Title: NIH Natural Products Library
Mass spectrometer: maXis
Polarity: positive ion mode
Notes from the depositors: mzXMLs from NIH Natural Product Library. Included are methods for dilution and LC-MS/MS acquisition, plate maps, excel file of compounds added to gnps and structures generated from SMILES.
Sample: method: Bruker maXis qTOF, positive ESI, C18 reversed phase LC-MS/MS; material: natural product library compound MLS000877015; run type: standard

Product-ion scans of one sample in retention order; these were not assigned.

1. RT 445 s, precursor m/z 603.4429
117.071 14
119.085 18
159.111 14
189.071 13
214.134 18
219.133 22
220.138 16
228.135 13
231.145 15
246.151 15
274.154 14
292.157 54
430.221 19
517.376 14
541.158 15
542.345 39
543.327 14
543.363 21
545.905 15
555.259 18
561.349 13
603.445 100

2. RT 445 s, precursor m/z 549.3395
107.967 43
133.097 56
165.061 48
207.075 50
230.163 53
248.129 44
276.165 40
287.147 47
304.143 40
322.153 47
383.147 58
437.185 45
481.269 41
488.949 60
489.322 73
490.320 40
518.341 41
534.488 41
546.398 42
547.389 98
547.832 43
549.346 100

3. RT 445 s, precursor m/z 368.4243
119.119 6
123.126 9
137.006 16
156.041 5
159.016 20
161.000 13
176.004 6
184.894 19
185.032 14
206.944 14
283.278 15
283.824 14
324.318 12
325.337 13
329.096 17
354.189 12
368.424 100

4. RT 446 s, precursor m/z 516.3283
155.053 27
157.098 43
175.105 30
175.952 29
176.110 27
202.126 40
220.134 27
221.111 27
239.236 27
248.131 60
249.138 47
266.137 65
289.852 29
325.930 37
344.144 33
344.182 50
404.209 38
456.300 53
456.397 27
457.316 35
514.336 29
516.329 100

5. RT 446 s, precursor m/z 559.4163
134.084 7
142.939 11
173.081 9
184.894 9
212.057 9
221.075 11
242.853 8
280.085 8
284.261 11
284.811 8
300.117 8
301.213 29
302.225 11
303.235 8
339.317 8
413.276 8
505.168 8
516.274 9
517.346 8
545.418 8
556.368 10
559.417 100

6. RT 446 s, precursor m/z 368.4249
116.051 9
132.079 15
151.057 4
162.989 14
163.861 11
272.043 14
288.228 4
301.204 13
306.025 12
325.323 19
329.960 12
336.160 13
349.165 16
368.424 100

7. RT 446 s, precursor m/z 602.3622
96.085 35
151.145 35
173.136 35
198.107 39
200.143 36
229.127 48
230.112 37
246.145 67
247.161 37
257.125 35
274.147 55
276.168 35
292.157 62
310.161 49
343.229 39
403.222 42
430.219 35
491.281 42
492.279 35
543.357 42
600.378 38
602.367 100

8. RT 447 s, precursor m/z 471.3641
116.053 100
172.115 60
173.120 33
237.863 31
282.070 15
284.291 32
361.194 41
401.226 35
403.242 51
428.271 38
446.393 12
469.290 38
469.355 35

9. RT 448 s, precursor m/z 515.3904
108.015 10
142.163 13
143.018 23
174.085 11
175.915 12
179.180 12
193.122 12
202.118 21
248.119 21
249.144 11
257.244 10
297.145 11
309.198 13
311.133 14
341.171 12
344.183 11
373.166 12
434.377 10
437.772 11
456.299 17
513.379 19
515.391 100

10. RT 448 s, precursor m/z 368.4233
109.106 17
128.960 12
145.013 15
181.071 18
222.163 10
245.119 8
249.036 3
251.117 14
256.254 11
261.836 9
301.059 11
301.204 5
309.345 10
314.315 5
324.126 10
324.321 10
368.427 100

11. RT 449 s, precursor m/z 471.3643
106.030 12
116.059 14
128.958 13
172.118 22
174.035 10
184.889 7
186.889 20
187.076 10
252.823 8
284.030 9
311.291 7
362.005 7
389.277 9
393.285 9
411.187 12
420.836 8
425.898 9
431.283 9
444.448 10
452.024 13
464.521 7
471.367 100

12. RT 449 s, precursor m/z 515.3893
107.080 34
133.067 27
157.080 26
184.883 29
197.139 31
203.131 32
226.950 24
269.243 12
297.932 32
344.928 43
362.315 23
417.222 24
419.221 24
429.314 24
436.499 32
468.683 12
473.343 24
483.382 17
509.374 23
512.379 18
513.528 12
515.386 100

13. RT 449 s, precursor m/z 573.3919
164.944 12
173.086 17
216.152 18
217.063 12
243.949 13
268.300 19
275.088 15
282.850 13
283.272 18
302.820 16
305.162 22
323.170 13
333.317 12
412.293 12
445.296 16
451.433 15
469.351 14
513.258 14
540.350 13
541.349 15
571.388 13
573.395 100

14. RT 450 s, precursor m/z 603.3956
129.863 77
173.170 82
207.859 69
223.147 76
224.963 71
226.947 65
239.133 87
252.121 68
265.108 65
265.962 74
279.206 60
325.210 100
409.292 69
431.230 68
450.202 76
451.297 63
491.272 60
520.298 71
521.392 65
523.362 61
538.787 60
561.398 76

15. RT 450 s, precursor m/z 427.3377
174.088 3
189.058 10
242.059 7
258.116 1
262.190 3
278.345 10
297.269 7
302.861 7
309.282 9
311.291 7
312.370 3
322.172 6
368.432 2
381.217 6
383.167 10
383.705 8
424.252 5
425.294 8
427.340 100

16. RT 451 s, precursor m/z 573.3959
107.090 43
129.989 29
169.937 38
190.121 29
210.123 25
250.171 29
255.071 21
282.278 25
301.194 26
330.882 22
346.785 24
347.230 26
357.143 33
362.933 22
371.159 23
404.770 25
416.251 35
465.228 25
540.358 23
553.217 23
570.503 30
573.398 100

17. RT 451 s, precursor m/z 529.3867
104.999 64
108.083 100
124.124 48
138.054 91
141.142 68
145.058 66
163.907 57
179.020 66
219.062 84
240.066 84
244.119 73
252.883 68
279.120 71
323.148 79
333.996 80
394.253 71
444.288 48
466.319 84
472.369 66
483.998 61
527.298 79
527.504 57

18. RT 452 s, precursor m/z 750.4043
315.060 4
331.147 3
335.066 3
387.208 3
449.143 4
487.183 5
521.224 4
631.431 4
632.438 3
637.288 3
653.321 7
654.325 3
655.321 6
693.350 33
694.355 17
695.349 16
696.350 8
709.382 100
710.386 51
711.382 47
712.383 25
713.389 5

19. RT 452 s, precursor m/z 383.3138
111.039 73
126.088 69
135.038 84
138.127 69
184.886 100
186.076 71
208.163 56
209.091 85
242.029 18
287.161 64
319.698 45
324.326 75
340.250 42
364.030 55
375.882 42

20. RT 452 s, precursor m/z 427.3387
157.002 11
214.246 12
249.014 12
256.992 17
272.207 15
284.093 11
286.898 15
311.298 10
323.084 16
329.115 15
354.306 11
371.208 14
385.251 10
398.350 13
414.986 15
427.335 100

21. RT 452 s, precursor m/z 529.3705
105.004 17
107.964 17
140.162 18
156.136 20
185.891 6
211.160 8
262.116 16
276.728 12
311.133 19
327.222 12
336.175 16
350.145 11
353.198 23
361.286 13
394.249 10
466.234 13
471.324 10
481.423 7
483.391 15
503.118 11
526.290 9
529.374 100

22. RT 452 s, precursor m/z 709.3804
142.935 100
199.114 93
253.063 91
259.096 77
261.070 56
281.897 72
296.734 77
339.167 58
361.176 60
362.876 61
377.276 74
381.307 86
383.224 63
406.350 84
458.232 72
529.331 60
552.717 58
661.457 60
668.900 75
671.863 61
706.515 68
707.462 68

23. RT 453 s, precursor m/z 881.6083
128.960 37
148.036 33
156.950 48
184.891 63
219.056 47
226.977 35
246.964 36
255.224 45
265.961 36
293.172 43
351.069 41
362.931 32
433.887 33
458.812 32
474.834 35
508.220 41
628.672 34
709.374 36
709.415 34
716.622 38
879.599 33
881.621 100

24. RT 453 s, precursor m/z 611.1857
103.960 46
149.044 63
169.875 33
221.083 67
223.774 32
230.067 34
239.090 56
267.004 100
275.128 32
281.042 30
283.261 33
284.261 34
285.008 87
290.856 39
299.063 36
319.139 34
355.073 60
418.999 55
420.000 33
543.315 41
609.321 33
609.483 35

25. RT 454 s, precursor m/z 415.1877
116.050 65
137.076 49
172.115 100
173.078 35
184.113 37
194.113 37
299.293 45
325.277 22
331.096 46
349.184 34
361.187 47
368.085 43
372.182 17
398.297 26
399.351 25
409.111 40
413.320 16
413.357 12

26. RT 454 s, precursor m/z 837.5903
106.952 17
117.915 18
175.119 17
226.953 21
243.104 20
254.992 16
275.088 23
291.202 19
301.214 17
323.033 17
329.241 25
404.782 17
422.250 17
430.932 20
504.158 17
545.864 16
551.412 21
700.915 18
756.454 17
803.755 19
834.549 17
837.581 100

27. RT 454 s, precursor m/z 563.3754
102.059 45
114.981 57
118.918 31
158.968 35
184.886 72
185.005 39
206.194 43
208.249 34
216.919 37
226.186 38
226.954 35
281.305 37
282.270 58
289.110 46
399.394 35
449.202 47
515.442 32
560.394 38
560.525 40
561.322 42
561.401 71
563.372 100

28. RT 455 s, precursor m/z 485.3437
141.040 18
158.963 18
159.943 10
184.888 19
186.883 32
270.839 10
281.799 9
284.831 18
330.278 18
344.683 10
387.280 15
409.307 15
438.680 10
482.270 15
485.344 100

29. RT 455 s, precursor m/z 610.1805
147.066 51
149.038 100
150.097 50
163.075 45
173.154 42
199.209 51
221.085 47
239.100 51
241.081 41
244.179 42
245.113 56
281.056 43
299.064 62
310.322 51
339.053 55
355.073 53
356.068 90
390.207 43
400.997 57
401.960 49
418.995 44
608.342 41

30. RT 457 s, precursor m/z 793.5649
184.891 19
217.087 20
226.941 22
240.094 23
265.964 21
268.039 19
282.950 21
318.876 23
339.170 29
371.181 24
433.141 20
443.680 23
488.880 20
515.361 25
537.392 19
633.522 19
711.373 39
712.397 29
713.683 27
727.474 19
753.374 19
793.564 100

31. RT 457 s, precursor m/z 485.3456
112.912 53
122.097 50
150.143 60
161.162 31
176.986 32
204.990 31
210.856 41
220.972 33
260.861 42
265.053 41
294.004 43
303.183 42
321.083 38
334.819 39
416.458 36
429.396 38
441.356 38
459.370 38
460.061 49
479.673 38
483.309 62
485.343 100

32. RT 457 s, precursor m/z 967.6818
184.891 31
226.962 25
243.943 28
301.209 26
337.165 32
354.849 27
391.310 35
405.824 28
415.788 26
421.833 31
424.884 30
444.944 24
473.837 27
513.293 36
538.394 28
697.085 25
716.429 29
785.867 26
809.097 25
853.509 27
864.745 28
967.684 100

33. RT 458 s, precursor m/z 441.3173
133.097 31
161.020 21
173.070 25
175.013 32
185.886 12
195.883 29
200.152 35
228.136 24
248.076 26
256.297 29
287.117 42
313.186 34
317.108 30
325.269 35
340.322 29
357.151 38
374.289 35
393.213 38
411.065 39
414.211 24
439.798 35
441.317 100

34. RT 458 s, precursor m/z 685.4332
117.088 34
169.870 39
184.096 39
226.956 31
242.933 43
310.932 44
327.236 36
335.183 39
343.163 33
371.158 37
415.784 33
421.334 32
423.339 42
498.263 32
499.414 30
512.207 43
572.372 35
593.375 33
605.406 39
681.617 34
683.749 41
685.432 100

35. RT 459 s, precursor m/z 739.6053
163.075 7
189.030 6
206.904 7
207.073 8
210.224 6
213.012 8
226.920 6
245.908 8
287.127 8
288.119 6
296.004 8
297.313 7
347.301 7
371.188 7
381.296 100
382.252 8
382.297 33
385.239 15
386.247 7
503.197 7
737.509 19
739.606 8

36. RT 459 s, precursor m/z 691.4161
129.986 24
175.087 23
183.031 23
219.176 22
221.179 32
226.177 23
241.236 27
247.073 29
248.863 22
303.176 28
309.277 25
455.143 25
461.326 30
505.298 28
517.341 25
524.847 30
527.728 23
537.392 22
558.176 22
591.093 22
653.321 27
691.417 100

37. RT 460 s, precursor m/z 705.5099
124.126 16
138.906 12
158.961 15
175.108 12
184.894 18
192.113 19
226.950 12
229.113 12
335.226 15
347.256 14
358.329 12
385.207 14
403.210 14
506.869 14
507.676 13
581.431 13
593.336 12
619.415 12
672.945 12
693.363 14
696.186 14
705.513 100

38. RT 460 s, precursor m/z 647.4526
107.971 34
123.112 26
129.992 35
139.005 24
147.115 54
161.134 26
235.051 26
251.179 24
291.106 33
324.301 31
330.014 29
342.127 24
347.176 46
348.168 28
441.279 24
451.753 25
466.981 31
506.211 25
584.362 24
645.402 28
645.470 26
647.458 100

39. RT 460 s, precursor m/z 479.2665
107.965 12
128.145 11
128.946 8
129.995 5
142.939 8
173.010 10
184.886 6
240.853 6
251.132 10
291.103 5
319.046 8
334.159 5
334.232 7
337.190 9
371.146 5
389.272 9
411.077 7
421.742 8
431.295 8
476.527 10
477.310 7
479.265 100

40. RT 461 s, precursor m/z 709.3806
155.026 53
175.946 48
219.100 45
226.961 45
227.213 51
247.941 54
277.171 52
288.153 63
311.009 48
381.306 65
404.229 47
461.821 51
521.237 45
532.250 45
628.396 52
674.960 49
679.306 54
694.354 45
705.509 60
706.497 65
707.531 100
709.380 66

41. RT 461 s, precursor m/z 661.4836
133.097 10
170.966 11
182.902 10
218.926 11
226.138 10
242.939 10
246.136 11
255.096 10
255.736 11
260.121 14
307.802 10
375.206 15
381.283 13
388.887 13
438.225 11
447.852 11
479.751 14
518.310 10
538.827 10
601.430 12
625.416 11
661.481 100

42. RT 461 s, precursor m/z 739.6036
107.969 26
174.937 36
175.946 29
181.049 29
201.124 26
231.003 29
284.331 32
321.150 32
365.127 25
375.144 28
375.198 28
381.300 90
381.411 26
382.303 44
385.289 29
386.184 33
427.303 26
496.327 28
545.385 27
606.424 25
736.426 26
737.505 100

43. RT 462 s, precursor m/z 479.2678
95.901 13
130.156 8
154.090 11
219.029 8
228.286 11
291.096 8
291.120 10
313.263 13
326.041 8
339.826 9
347.682 11
380.743 10
384.199 9
390.286 11
418.299 11
432.151 11
441.824 11
455.988 11
458.448 11
472.676 11
477.243 12
479.266 100

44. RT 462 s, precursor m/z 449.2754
134.061 39
155.092 50
160.967 12
161.020 38
169.045 47
170.067 34
184.883 41
185.040 14
213.942 42
243.138 30
293.018 37
304.320 28
337.164 45
338.657 28
385.707 25
408.229 9
416.096 41
444.199 23
445.526 20
447.305 59
449.270 100

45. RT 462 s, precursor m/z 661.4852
151.029 16
184.889 16
198.126 14
207.113 21
226.962 22
251.088 16
269.863 14
300.886 13
328.706 14
344.790 17
358.159 14
370.651 17
371.170 19
495.272 15
496.243 14
541.862 16
545.389 14
550.364 17
596.418 14
659.440 14
659.642 20
661.486 100

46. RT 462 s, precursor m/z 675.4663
184.890 12
219.250 12
225.124 16
226.942 17
261.053 13
265.963 18
269.331 14
294.908 17
310.918 12
312.278 15
318.222 14
320.838 12
320.868 13
336.240 24
337.844 12
500.855 12
510.285 13
537.377 16
542.873 17
543.063 13
673.446 15
675.461 100

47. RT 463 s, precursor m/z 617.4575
161.106 9
162.093 9
184.948 11
220.135 10
222.088 10
222.949 20
232.904 9
240.955 26
309.323 20
351.180 10
391.210 11
409.158 18
416.981 9
475.215 10
501.212 10
531.332 10
577.333 14
579.345 10
614.869 9
615.133 11
615.886 10
617.461 100

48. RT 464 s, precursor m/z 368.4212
163.019 17
179.137 22
179.179 17
181.054 4
184.885 39
193.905 16
259.117 15
368.425 100

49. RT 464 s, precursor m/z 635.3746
151.039 50
161.092 62
183.799 46
185.888 50
187.076 70
193.085 49
217.154 49
223.095 67
227.216 59
233.081 74
251.090 95
262.118 46
320.947 50
325.165 62
326.167 65
362.936 51
516.324 51
575.361 87
632.444 82
633.412 58
633.451 100
635.375 98

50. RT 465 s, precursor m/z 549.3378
121.065 29
133.044 33
133.061 25
146.883 32
179.071 55
185.080 48
189.061 28
197.074 54
207.065 49
225.073 70
233.108 29
260.064 26
270.270 28
296.915 25
334.214 27
432.951 25
434.254 34
437.225 56
439.221 26
489.319 32
546.422 27
549.343 100

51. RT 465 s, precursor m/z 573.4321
101.098 10
205.081 10
223.134 10
234.081 9
240.962 11
252.095 9
259.003 13
267.964 9
277.049 12
284.264 9
312.838 9
327.160 9
337.410 9
349.817 9
460.284 11
463.235 11
489.301 10
505.316 9
507.865 9
564.075 9
571.535 12
573.432 100

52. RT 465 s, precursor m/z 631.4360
133.051 18
151.079 17
160.077 22
177.055 18
184.895 18
186.804 18
205.081 22
209.088 20
223.143 21
226.947 20
247.941 18
251.092 22
269.103 18
270.116 19
307.168 18
310.319 18
411.138 20
458.304 19
519.297 22
545.483 19
572.401 19
631.438 100

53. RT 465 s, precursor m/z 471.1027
96.042 9
108.081 13
108.921 11
116.053 34
120.927 13
128.138 10
133.983 11
135.001 12
163.042 13
167.845 11
172.117 100
173.120 49
184.889 18
190.970 11
227.151 11
268.033 17
286.008 11
286.034 19
295.114 12
296.024 11
391.751 11
467.554 10

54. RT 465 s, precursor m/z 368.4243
98.075 9
117.993 13
165.122 12
180.790 10
184.921 4
285.319 11
324.323 5
325.331 14
349.426 13
352.196 4
353.074 4
368.424 100

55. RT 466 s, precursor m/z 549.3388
109.097 16
133.064 42
137.062 17
139.072 23
152.029 20
161.059 22
166.062 16
167.072 29
179.070 28
185.097 17
189.051 18
207.063 43
225.076 81
226.075 26
235.127 16
376.186 17
377.193 51
437.214 47
438.218 20
489.311 100
490.324 24
549.344 76

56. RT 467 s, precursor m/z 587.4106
122.094 13
129.992 9
133.099 11
148.975 14
174.132 9
184.888 10
249.045 12
309.159 10
339.214 10
356.299 12
363.202 15
384.188 9
387.754 9
406.165 11
440.383 10
450.029 12
461.689 11
526.860 10
540.169 9
553.391 16
584.384 9
587.412 100

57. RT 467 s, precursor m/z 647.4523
147.043 27
147.119 66
172.117 28
175.786 25
189.170 25
202.824 34
211.061 35
235.049 41
277.122 25
291.114 56
291.151 27
324.261 31
347.174 36
348.178 27
441.296 56
442.304 35
536.335 28
587.422 27
603.414 26
612.518 31
645.511 33
647.461 100

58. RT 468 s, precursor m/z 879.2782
116.052 16
117.052 3
118.046 2
128.144 2
172.116 46
173.119 6
174.110 3
208.073 2
226.953 2
268.027 4
269.032 1
270.028 2
286.037 6
287.043 1
288.035 5
395.160 2
471.033 1
471.107 100
472.110 20
473.103 48
474.105 16
475.101 7

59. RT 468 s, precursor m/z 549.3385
104.005 42
107.082 34
123.121 36
139.077 93
161.057 57
184.897 45
185.083 87
207.066 64
225.076 85
226.099 43
298.347 34
377.201 52
379.207 54
437.212 57
439.242 58
481.271 41
489.322 41
490.322 49
546.367 62
546.407 47
547.391 44
549.341 100

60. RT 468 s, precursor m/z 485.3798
113.045 10
142.945 14
155.026 15
188.987 15
190.860 10
227.952 13
283.828 14
289.842 8
300.121 10
310.849 9
319.160 8
438.739 13
442.939 14
447.268 12
451.187 14
452.388 14
453.159 14
480.097 7
482.083 9
482.795 9
483.351 10
485.381 100

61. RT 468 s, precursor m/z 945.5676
106.958 11
116.053 12
158.966 18
172.114 28
226.948 22
227.086 12
252.879 11
362.921 18
364.170 14
378.131 12
394.383 13
404.891 12
431.170 19
432.165 19
433.166 15
537.398 100
538.399 43
540.384 18
562.691 12
632.491 12
707.486 13
860.011 13

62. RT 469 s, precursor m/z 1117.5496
116.051 12
117.861 4
128.143 5
172.116 41
173.120 6
174.109 5
266.322 3
268.023 14
270.022 4
286.034 15
288.027 5
373.351 3
440.231 4
471.108 100
472.107 34
473.103 71
474.105 14
475.100 7
476.106 4
537.400 4
538.396 5
609.321 3

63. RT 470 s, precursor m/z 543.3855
114.014 16
129.984 18
184.896 25
190.965 21
212.110 19
220.094 20
225.077 18
230.998 18
231.997 18
247.037 20
295.217 17
325.263 18
336.851 24
342.254 17
424.339 19
434.269 23
435.251 22
455.340 29
471.294 22
540.398 19
540.419 23
543.388 100
